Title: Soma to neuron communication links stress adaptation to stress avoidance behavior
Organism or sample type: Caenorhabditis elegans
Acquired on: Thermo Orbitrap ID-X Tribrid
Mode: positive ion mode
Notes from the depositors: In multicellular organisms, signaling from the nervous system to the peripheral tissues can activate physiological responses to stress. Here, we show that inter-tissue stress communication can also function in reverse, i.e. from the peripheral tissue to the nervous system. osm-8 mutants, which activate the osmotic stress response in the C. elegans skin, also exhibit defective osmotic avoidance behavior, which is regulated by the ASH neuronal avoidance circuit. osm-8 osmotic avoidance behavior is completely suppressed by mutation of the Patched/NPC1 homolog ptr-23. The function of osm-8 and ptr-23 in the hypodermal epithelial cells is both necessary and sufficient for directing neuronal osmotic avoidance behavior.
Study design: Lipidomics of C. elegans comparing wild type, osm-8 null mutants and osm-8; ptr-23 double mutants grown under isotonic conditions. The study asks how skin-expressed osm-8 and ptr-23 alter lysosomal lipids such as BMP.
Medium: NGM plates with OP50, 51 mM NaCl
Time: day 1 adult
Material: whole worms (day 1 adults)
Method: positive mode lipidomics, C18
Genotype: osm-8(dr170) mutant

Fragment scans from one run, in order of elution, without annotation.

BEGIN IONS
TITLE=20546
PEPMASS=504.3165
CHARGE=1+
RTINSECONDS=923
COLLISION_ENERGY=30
88.1119 100
90.9221 34
102.1272 32
115.1129 31
307.9319 32
END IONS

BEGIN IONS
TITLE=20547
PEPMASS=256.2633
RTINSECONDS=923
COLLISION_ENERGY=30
53.5735 14
58.3284 14
98.0500 15
193.1243 14
256.2637 100
END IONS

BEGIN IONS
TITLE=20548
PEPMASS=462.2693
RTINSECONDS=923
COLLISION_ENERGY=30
88.1121 100
95.8861 37
97.0647 45
102.1274 75
215.8308 32
END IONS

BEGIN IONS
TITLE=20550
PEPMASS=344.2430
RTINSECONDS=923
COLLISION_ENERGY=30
64.8434 33
67.7527 33
69.2446 42
70.0650 33
70.2686 36
84.6737 39
88.1120 100
97.0644 34
264.5206 40
END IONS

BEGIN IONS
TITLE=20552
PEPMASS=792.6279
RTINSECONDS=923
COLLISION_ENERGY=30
86.0966 5
184.0730 100
185.0763 32
186.0777 22
187.0800 3
198.2083 2
251.9664 2
301.7401 2
END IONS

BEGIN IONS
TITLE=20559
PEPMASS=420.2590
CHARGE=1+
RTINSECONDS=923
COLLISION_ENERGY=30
57.4137 98
58.7186 96
102.1273 97
218.4995 93
225.6691 88
417.6718 100
END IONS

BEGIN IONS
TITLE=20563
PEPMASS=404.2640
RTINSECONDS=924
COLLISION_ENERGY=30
59.0605 41
88.1119 100
192.8854 38
246.1921 34
END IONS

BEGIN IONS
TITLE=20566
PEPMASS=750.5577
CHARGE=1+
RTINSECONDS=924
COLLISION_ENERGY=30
88.1119 100
120.9664 8
164.0083 15
200.1948 3
307.2997 5
346.8112 4
374.3510 4
439.2260 4
707.5013 15
END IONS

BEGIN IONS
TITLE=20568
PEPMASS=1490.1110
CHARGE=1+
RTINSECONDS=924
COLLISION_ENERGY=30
184.0741 48
515.3159 30
591.5350 45
617.5549 100
654.5728 32
682.5574 32
END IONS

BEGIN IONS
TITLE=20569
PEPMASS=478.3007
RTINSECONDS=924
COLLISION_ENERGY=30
52.4614 6
59.0603 11
60.6830 6
88.1118 100
100.3725 6
147.5669 6
END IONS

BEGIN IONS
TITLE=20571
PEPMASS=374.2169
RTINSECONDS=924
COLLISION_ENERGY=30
88.1121 100
186.8730 32
204.1776 30
295.4854 27
END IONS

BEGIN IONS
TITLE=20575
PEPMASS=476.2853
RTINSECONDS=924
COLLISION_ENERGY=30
59.0605 85
88.1118 100
118.9415 43
198.2506 46
441.3027 53
END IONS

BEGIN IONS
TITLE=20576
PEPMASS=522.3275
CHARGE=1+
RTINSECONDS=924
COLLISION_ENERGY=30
73.9528 54
88.1115 100
166.2181 51
168.1861 51
171.0984 57
END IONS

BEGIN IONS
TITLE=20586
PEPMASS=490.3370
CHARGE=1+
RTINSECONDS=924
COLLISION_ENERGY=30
59.0605 41
88.1120 100
170.9196 28
453.6824 27
END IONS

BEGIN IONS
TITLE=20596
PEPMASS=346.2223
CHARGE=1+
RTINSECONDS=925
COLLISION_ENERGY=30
72.7956 74
85.6073 69
88.1121 100
91.0613 62
95.3696 61
137.7420 67
END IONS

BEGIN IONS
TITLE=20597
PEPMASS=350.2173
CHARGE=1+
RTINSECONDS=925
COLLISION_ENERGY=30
87.5509 93
96.6356 89
103.6030 100
230.5368 95
END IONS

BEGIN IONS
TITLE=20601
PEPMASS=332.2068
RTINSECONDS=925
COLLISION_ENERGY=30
57.0361 50
57.0405 43
88.1114 100
192.7722 44
217.1613 53
END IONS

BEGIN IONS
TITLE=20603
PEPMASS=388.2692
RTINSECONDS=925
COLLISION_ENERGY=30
51.7507 15
60.6930 12
66.4424 13
88.1119 100
90.3450 12
102.1276 15
107.0616 13
161.4655 12
162.3410 13
END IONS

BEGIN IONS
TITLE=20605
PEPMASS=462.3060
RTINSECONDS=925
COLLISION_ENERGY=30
88.1121 100
97.0643 35
102.1276 76
103.0677 29
163.1635 34
256.1219 32
447.0171 31
END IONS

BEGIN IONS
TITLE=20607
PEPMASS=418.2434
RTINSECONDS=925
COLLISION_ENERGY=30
65.9484 54
70.9046 57
72.0440 53
74.0965 88
88.1120 98
102.1276 100
123.0812 57
END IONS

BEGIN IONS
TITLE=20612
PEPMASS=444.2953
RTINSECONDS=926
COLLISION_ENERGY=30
59.0603 46
88.1118 100
102.1278 42
125.0532 34
144.0108 36
161.8384 33
180.0290 34
182.1154 38
216.9456 35
END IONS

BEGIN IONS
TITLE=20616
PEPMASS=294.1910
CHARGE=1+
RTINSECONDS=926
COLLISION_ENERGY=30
114.3905 100
170.1606 95
225.9734 97
END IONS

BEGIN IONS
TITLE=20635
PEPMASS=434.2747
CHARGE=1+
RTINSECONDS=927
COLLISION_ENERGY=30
59.0604 42
88.1122 100
99.9924 31
202.2030 32
330.2830 36
END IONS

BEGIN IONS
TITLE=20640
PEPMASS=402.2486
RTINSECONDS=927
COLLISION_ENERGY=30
88.1120 100
102.1278 59
108.9427 28
381.7918 28
END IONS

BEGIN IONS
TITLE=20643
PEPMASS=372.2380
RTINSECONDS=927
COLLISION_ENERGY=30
59.0602 33
88.1118 100
96.8583 29
102.1277 36
END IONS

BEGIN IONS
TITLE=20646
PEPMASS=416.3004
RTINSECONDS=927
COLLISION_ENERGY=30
59.0604 31
74.0960 25
88.1120 100
102.1285 31
106.1000 27
397.3598 33
END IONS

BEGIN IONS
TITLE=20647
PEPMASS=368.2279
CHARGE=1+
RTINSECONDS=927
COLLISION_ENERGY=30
54.8265 87
66.2619 90
72.2561 100
117.6444 82
172.2854 86
294.0167 94
END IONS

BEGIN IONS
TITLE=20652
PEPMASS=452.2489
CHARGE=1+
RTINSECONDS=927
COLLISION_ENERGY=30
89.0597 64
133.0859 100
213.0067 32
239.1493 51
END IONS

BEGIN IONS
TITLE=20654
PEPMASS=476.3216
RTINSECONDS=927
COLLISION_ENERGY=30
59.0604 100
62.9105 54
88.1116 75
295.7919 53
END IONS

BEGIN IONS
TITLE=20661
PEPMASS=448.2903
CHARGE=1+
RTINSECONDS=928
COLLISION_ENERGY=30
59.0604 19
88.1118 100
97.0656 13
157.9247 12
END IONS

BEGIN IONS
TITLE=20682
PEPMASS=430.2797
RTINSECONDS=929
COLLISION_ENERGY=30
74.0965 39
88.1121 100
202.8504 35
315.8459 36
336.3985 33
END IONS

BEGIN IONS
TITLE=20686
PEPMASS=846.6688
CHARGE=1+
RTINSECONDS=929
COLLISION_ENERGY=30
102.0556 24
115.9779 22
154.0627 20
156.0029 17
184.0728 100
648.9405 21
END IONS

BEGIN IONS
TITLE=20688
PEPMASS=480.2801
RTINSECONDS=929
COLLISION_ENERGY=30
59.0604 33
60.0377 26
88.1119 100
323.3292 32
466.8529 29
END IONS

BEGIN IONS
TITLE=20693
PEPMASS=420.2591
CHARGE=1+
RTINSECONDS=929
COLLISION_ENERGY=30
59.0602 100
103.5087 85
193.9172 85
END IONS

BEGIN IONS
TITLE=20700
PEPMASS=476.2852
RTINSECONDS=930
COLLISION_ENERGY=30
59.0602 51
88.1117 100
99.9856 46
102.1277 52
117.9621 41
236.0928 47
END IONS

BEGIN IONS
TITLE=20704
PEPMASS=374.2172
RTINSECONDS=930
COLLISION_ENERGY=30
59.0601 33
88.1121 100
203.0288 35
361.6649 34
END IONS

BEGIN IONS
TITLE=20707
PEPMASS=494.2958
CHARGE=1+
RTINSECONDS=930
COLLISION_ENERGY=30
59.0602 82
75.2033 86
164.9274 100
344.6345 81
432.8468 94
END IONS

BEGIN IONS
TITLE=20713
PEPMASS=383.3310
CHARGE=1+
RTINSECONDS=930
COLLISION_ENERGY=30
81.0706 12
88.1114 13
244.0952 16
249.8954 15
271.1864 15
296.3227 12
365.2789 13
383.3318 100
END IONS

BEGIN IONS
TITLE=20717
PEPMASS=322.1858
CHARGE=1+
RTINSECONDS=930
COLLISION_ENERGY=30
79.2792 100
100.6845 76
168.6047 94
END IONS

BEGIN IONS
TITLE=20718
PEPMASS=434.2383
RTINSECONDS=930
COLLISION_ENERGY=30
57.0565 26
59.0602 54
74.0966 48
88.1121 100
101.0590 27
104.0955 27
109.0646 37
369.4276 29
END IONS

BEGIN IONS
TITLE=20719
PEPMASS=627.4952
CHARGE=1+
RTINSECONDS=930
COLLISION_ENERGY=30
89.0598 81
89.8767 29
133.0860 100
139.8390 36
177.1134 35
442.1817 30
END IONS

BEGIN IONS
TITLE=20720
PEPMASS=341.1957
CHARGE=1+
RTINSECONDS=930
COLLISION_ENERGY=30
65.2426 93
83.8504 89
85.5316 92
210.9001 100
243.7054 91
299.5502 89
334.4380 98
END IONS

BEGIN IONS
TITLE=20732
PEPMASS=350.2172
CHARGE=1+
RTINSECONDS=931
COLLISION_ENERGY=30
53.8173 93
56.5457 99
222.7048 100
END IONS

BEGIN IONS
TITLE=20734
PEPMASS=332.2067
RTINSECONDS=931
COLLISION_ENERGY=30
88.1120 100
165.9048 39
168.8741 39
243.1986 50
END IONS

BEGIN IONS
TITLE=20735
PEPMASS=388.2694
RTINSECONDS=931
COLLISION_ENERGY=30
59.0605 13
65.0073 12
85.9823 15
88.1119 100
END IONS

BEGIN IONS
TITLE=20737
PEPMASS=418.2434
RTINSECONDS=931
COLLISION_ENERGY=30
59.0602 70
88.1121 100
126.1219 40
244.6125 32
END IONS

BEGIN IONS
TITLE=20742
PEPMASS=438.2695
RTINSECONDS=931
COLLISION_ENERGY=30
89.0592 100
133.0862 88
143.0348 43
169.1615 45
205.2331 42
235.2032 45
388.0031 46
END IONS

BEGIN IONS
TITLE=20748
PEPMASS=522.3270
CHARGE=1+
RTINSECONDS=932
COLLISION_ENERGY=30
59.0602 37
88.1120 100
207.8376 39
225.7745 43
321.3699 41
367.9574 40
507.2604 44
END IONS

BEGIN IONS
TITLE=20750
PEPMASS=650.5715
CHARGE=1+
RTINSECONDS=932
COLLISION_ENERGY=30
79.2852 100
83.8144 76
84.5403 86
85.9046 80
100.2817 89
104.4149 83
122.6662 89
163.0671 94
229.1805 80
END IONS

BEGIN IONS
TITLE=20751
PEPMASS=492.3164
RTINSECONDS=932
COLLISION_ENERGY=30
59.0604 36
88.1120 41
102.1275 100
144.9989 15
END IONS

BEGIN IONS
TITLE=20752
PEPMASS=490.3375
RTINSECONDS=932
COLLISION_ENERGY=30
59.0603 38
88.1121 100
99.0438 24
123.0420 25
END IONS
